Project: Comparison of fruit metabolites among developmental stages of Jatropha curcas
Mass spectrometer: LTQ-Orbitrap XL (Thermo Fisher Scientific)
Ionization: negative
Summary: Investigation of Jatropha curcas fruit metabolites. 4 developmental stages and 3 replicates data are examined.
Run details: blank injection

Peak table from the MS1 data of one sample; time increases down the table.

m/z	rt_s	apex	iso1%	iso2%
129.019	427	4.7e4	-	-
119.035	427	4.0e4	-	-
191.056	429	5.5e4	-	-
169.014	429	4.8e4	-	-
577.543	430	4.1e4	-	-
577.610	430	4.0e4	-	-
348.109	434	5.1e4	-	-
577.394	436	5.2e4	-	-
198.021	436	3.5e4	-	-
577.529	437	2.6e4	-	-
577.407	439	5.0e4	-	-
529.166	439	2.8e4	-	-
964.504	441	4.7e4	-	-
242.051	441	3.4e4	-	-
577.261	443	2.3e4	-	-
577.328	445	4.7e4	-	-
510.153	445	3.6e4	-	-
720.194	445	3.5e4	-	-
829.314	445	3.2e4	-	-
222.963	445	3.2e4	-	-
728.271	445	3.0e4	-	-
218.958	446	6.1e4	-	-
1163.677	446	5.6e4	-	-
577.340	446	4.5e4	-	-
1324.644	446	3.3e4	-	-
304.098	448	5.2e4	-	-
401.021	448	4.5e4	-	-
412.100	450	6.1e4	-	-
927.285	450	6.0e4	-	-
700.208	450	5.8e4	-	-
482.080	450	4.7e4	-	-
438.096	450	4.4e4	-	-
147.029	450	2.9e4	-	-
348.109	452	5.0e4	-	-
446.085	452	3.2e4	-	-
1181.434	453	5.0e4	-	-
1198.648	453	2.7e4	-	-
350.104	455	5.0e4	-	-
417.091	455	3.1e4	-	-
188.677	455	2.8e4	-	-
113.024	457	4.2e4	-	-
577.352	457	3.2e4	-	-
220.967	462	5.3e4	-	-
220.965	462	5.3e4	-	-
577.517	462	3.8e4	-	-
1197.646	464	4.4e4	-	-
1100.678	466	5.1e4	-	-
1041.608	468	3.7e4	-	-
577.605	468	2.4e4	-	-
577.232	469	3.4e4	-	-
198.021	471	2.7e4	-	-
577.412	473	4.7e4	-	-
146.938	473	2.5e4	-	-
288.946	475	4.6e4	-	-
964.504	475	4.2e4	-	-
577.461	475	4.2e4	-	-
208.054	475	3.4e4	-	-
577.449	478	4.3e4	-	-
1042.605	478	3.1e4	-	-
242.051	478	2.5e4	-	-
137.009	480	3.2e4	-	-
577.437	482	4.4e4	-	-
577.330	484	4.9e4	-	-
209.066	487	3.4e4	-	-
223.045	491	5.0e4	-	-
252.996	491	4.9e4	-	-
178.977	491	4.8e4	-	-
208.054	491	3.4e4	-	-
1138.654	491	3.2e4	-	-
577.356	492	5.3e4	-	-
577.180	492	4.1e4	-	-
577.376	492	3.5e4	-	-
577.396	494	5.8e4	-	-
177.040	494	5.6e4	-	-
222.963	494	4.1e4	-	-
792.100	494	2.8e4	-	-
577.340	496	2.9e4	-	-
577.144	498	4.4e4	-	-
220.966	498	4.3e4	-	-
348.092	500	5.2e4	-	-
577.297	500	5.0e4	-	-
417.092	500	3.9e4	-	-
220.965	500	3.5e4	-	-
728.271	501	2.7e4	-	-
348.087	503	5.8e4	-	-
1162.673	503	4.3e4	67	-
1198.645	503	2.8e4	-	-
432.062	505	5.5e4	-	-
577.306	505	3.7e4	-	-
577.164	508	4.8e4	-	-
592.049	508	3.8e4	-	-
218.957	510	5.1e4	-	-
878.331	510	4.4e4	-	-
191.056	512	5.2e4	-	-
577.319	512	3.5e4	-	-
304.099	514	4.6e4	-	-
577.111	515	5.4e4	-	-
206.972	515	4.3e4	-	-
577.243	515	3.3e4	-	-
348.088	517	4.9e4	-	-
380.127	517	3.3e4	-	-
577.043	519	5.7e4	-	-
188.707	519	5.6e4	-	-
577.053	519	4.9e4	-	-
700.209	521	4.9e4	-	-
576.995	521	4.3e4	-	-
316.946	521	4.1e4	-	-
529.167	521	2.9e4	-	-
218.966	522	5.2e4	-	-
350.104	522	4.7e4	-	-
135.030	528	5.9e4	-	-
577.318	528	5.7e4	-	-
577.412	528	3.6e4	-	-
158.978	528	3.3e4	-	-
577.368	530	4.7e4	-	-
878.332	530	4.6e4	-	-
185.001	530	4.3e4	-	-
1100.679	530	4.2e4	-	-
1181.434	530	3.8e4	-	-
188.677	530	2.5e4	-	-
577.394	531	4.4e4	-	-
188.734	531	3.7e4	-	-
207.056	531	3.5e4	-	-
577.336	535	5.0e4	-	-
1197.644	535	3.6e4	-	-
137.009	535	3.6e4	-	-
412.100	537	4.8e4	-	-
169.014	537	2.9e4	-	-
577.204	538	4.4e4	-	-
577.169	538	4.1e4	-	-
893.317	538	2.5e4	-	-
242.051	540	2.8e4	-	-
218.966	542	4.5e4	-	-
577.224	542	4.1e4	-	-
577.354	542	4.1e4	-	-
1041.607	542	3.9e4	-	-
401.021	544	4.8e4	-	-
348.109	544	4.8e4	-	-
304.099	544	4.0e4	-	-
115.003	544	4.0e4	-	-
209.066	544	3.7e4	-	-
198.026	544	3.5e4	-	-
220.966	545	5.1e4	-	-
198.031	545	3.5e4	-	-
188.736	545	2.9e4	-	-
577.136	547	5.3e4	-	-
1324.646	549	2.8e4	-	-
124.980	551	2.6e4	-	-
577.627	553	4.1e4	-	-
577.491	553	4.1e4	-	-
964.504	554	3.3e4	-	-
482.080	554	3.3e4	-	-
188.683	556	3.7e4	-	-
1099.674	558	5.3e4	-	-
577.431	558	5.0e4	-	-
577.409	558	4.8e4	115	-
350.104	558	4.7e4	-	-
158.978	558	4.1e4	-	-
185.001	560	4.4e4	-	-
258.932	561	2.4e4	-	-
577.361	563	4.6e4	-	-
412.100	563	3.5e4	-	-
478.059	565	5.2e4	-	-
193.035	565	5.1e4	-	-
220.965	565	4.2e4	-	-
218.967	565	3.9e4	-	-
417.091	565	3.7e4	-	-
169.014	565	3.2e4	-	-
866.298	567	4.6e4	-	-
207.056	569	3.7e4	-	-
188.730	570	3.7e4	-	-
592.048	574	4.6e4	-	-
304.099	574	4.1e4	-	-
927.285	574	4.0e4	-	-
188.675	574	2.3e4	-	-
878.331	576	4.1e4	-	-
223.045	576	3.6e4	-	-
577.528	576	3.0e4	-	-
131.035	577	5.2e4	-	-
577.541	577	4.4e4	-	-
198.023	577	2.9e4	-	-
129.019	579	4.5e4	-	-
177.040	581	4.4e4	-	-
792.096	581	3.5e4	-	-
115.003	581	3.0e4	-	-
1041.605	584	5.0e4	-	-
316.946	584	4.6e4	-	-
661.387	584	3.9e4	-	-
867.291	584	3.2e4	-	-
577.606	586	5.4e4	-	-
396.113	586	2.8e4	-	-
348.087	588	5.6e4	-	-
220.967	588	3.1e4	-	-
188.736	588	3.0e4	-	-
218.958	590	5.4e4	-	-
195.051	590	3.2e4	-	-
438.096	592	4.6e4	-	-
223.045	592	3.2e4	-	-
364.891	593	2.7e4	-	-
207.056	595	3.9e4	-	-
